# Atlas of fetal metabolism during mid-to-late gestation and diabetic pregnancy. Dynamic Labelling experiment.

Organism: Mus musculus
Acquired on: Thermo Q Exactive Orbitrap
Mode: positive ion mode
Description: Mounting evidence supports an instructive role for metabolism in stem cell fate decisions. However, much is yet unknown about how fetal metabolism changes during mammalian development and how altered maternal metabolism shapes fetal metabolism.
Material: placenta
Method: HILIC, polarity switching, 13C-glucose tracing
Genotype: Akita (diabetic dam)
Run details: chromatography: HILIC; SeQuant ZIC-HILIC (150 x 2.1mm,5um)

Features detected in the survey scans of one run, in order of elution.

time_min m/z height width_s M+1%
20.36 235.074 2.6e3 23 -
20.41 274.993 1.8e4 372 -
20.41 234.967 8.0e3 272 -
20.41 216.953 6.1e3 246 -
20.41 140.070 5.3e3 342 -
20.41 498.846 3.8e3 313 -
20.41 144.036 2.6e3 29 -
20.46 351.936 3.3e4 395 -
20.46 545.996 6.1e3 425 -
20.46 454.869 5.1e3 469 -
20.52 197.016 5.8e4 365 -
20.52 352.920 4.1e4 418 -
20.52 256.933 1.3e4 398 -
20.52 199.980 1.2e4 269 -
20.52 277.094 6.3e3 243 -
20.52 810.738 6.2e3 326 -
20.52 175.000 4.8e3 342 -
20.52 555.813 3.4e3 29 -
20.52 229.143 2.3e3 56 -
20.57 222.995 6.8e3 282 -
20.57 112.076 6.4e3 23 -
20.57 472.865 3.1e3 105 -
20.63 156.002 6.2e3 197 -
20.63 294.930 6.0e3 286 -
20.63 188.128 3.5e3 167 -
20.63 99.081 3.2e3 30 -
20.63 183.138 3.1e3 26 -
20.63 295.930 2.7e3 40 -
20.68 476.836 4.6e3 282 -
20.68 141.102 3.5e3 131 -
20.68 209.153 2.7e3 33 -
20.68 377.933 2.7e3 26 -
20.74 180.002 1.4e4 266 -
20.74 418.891 4.0e3 234 -
20.74 238.179 3.2e3 43 -
20.74 373.944 2.9e3 194 -
20.74 255.230 2.7e3 33 -
20.74 244.190 2.5e3 33 -
20.79 145.018 5.7e4 207 -
20.79 554.813 9.6e3 345 -
20.79 199.997 5.4e3 368 -
20.79 173.016 4.3e3 239 -
20.79 159.076 3.6e3 66 -
20.85 138.055 6.3e3 562 -
20.85 439.839 4.3e3 164 -
20.85 139.086 3.1e3 30 -
20.85 241.006 2.8e3 39 -
20.85 157.060 2.8e3 20 -
20.85 168.101 2.7e3 59 -
20.90 494.847 1.0e4 345 -
20.90 124.112 4.2e3 528 -
20.90 197.116 3.6e3 121 -
20.90 482.846 2.8e3 46 -
20.90 452.320 2.5e3 30 -
20.95 100.039 6.8e3 315 -
20.95 212.114 6.6e3 43 -
20.95 186.045 4.5e3 345 -
21.01 126.055 5.0e3 161 -
21.01 259.963 3.9e3 280 -
21.01 131.081 3.0e3 20 -
21.01 271.225 2.3e3 20 -
21.07 198.016 3.7e3 76 -
21.07 299.956 3.0e3 30 -
21.18 687.923 3.8e3 207 -
21.18 317.941 3.1e3 23 -
21.18 170.081 3.0e3 20 -
21.18 182.117 2.8e3 39 -
21.18 656.805 2.5e3 33 -
21.23 145.018 5.9e4 108 -
21.23 273.959 2.2e4 362 -
21.23 538.837 5.1e3 368 -
21.23 212.063 4.9e3 56 -
21.23 446.166 4.0e3 56 -
21.23 313.932 2.5e3 30 -
21.28 121.019 3.6e4 180 -
21.28 155.990 2.9e4 306 -
21.28 219.174 1.6e4 741 -
21.28 416.870 8.6e3 309 -
21.28 423.181 7.9e3 131 -
21.28 226.106 4.4e3 555 -
21.28 354.917 3.7e3 82 -
21.28 421.171 3.7e3 118 -
21.28 275.922 3.6e3 46 -
21.28 344.226 3.6e3 167 -
21.28 656.249 3.6e3 72 -
21.28 128.082 3.5e3 503 -
21.28 314.178 3.3e3 396 -
21.28 191.163 2.9e3 69 -
21.28 151.086 2.8e3 20 -
21.28 232.117 2.8e3 23 -
21.34 174.984 1.1e4 352 -
21.34 212.060 6.2e3 239 -
21.34 139.086 3.8e3 98 -
21.34 244.944 3.7e3 435 -
21.34 103.087 3.0e3 26 -
21.39 163.029 4.0e4 305 -
21.39 94.065 5.3e3 105 -
21.39 234.088 5.1e3 426 -
21.45 445.163 2.0e4 164 -
21.45 212.108 1.8e4 378 19
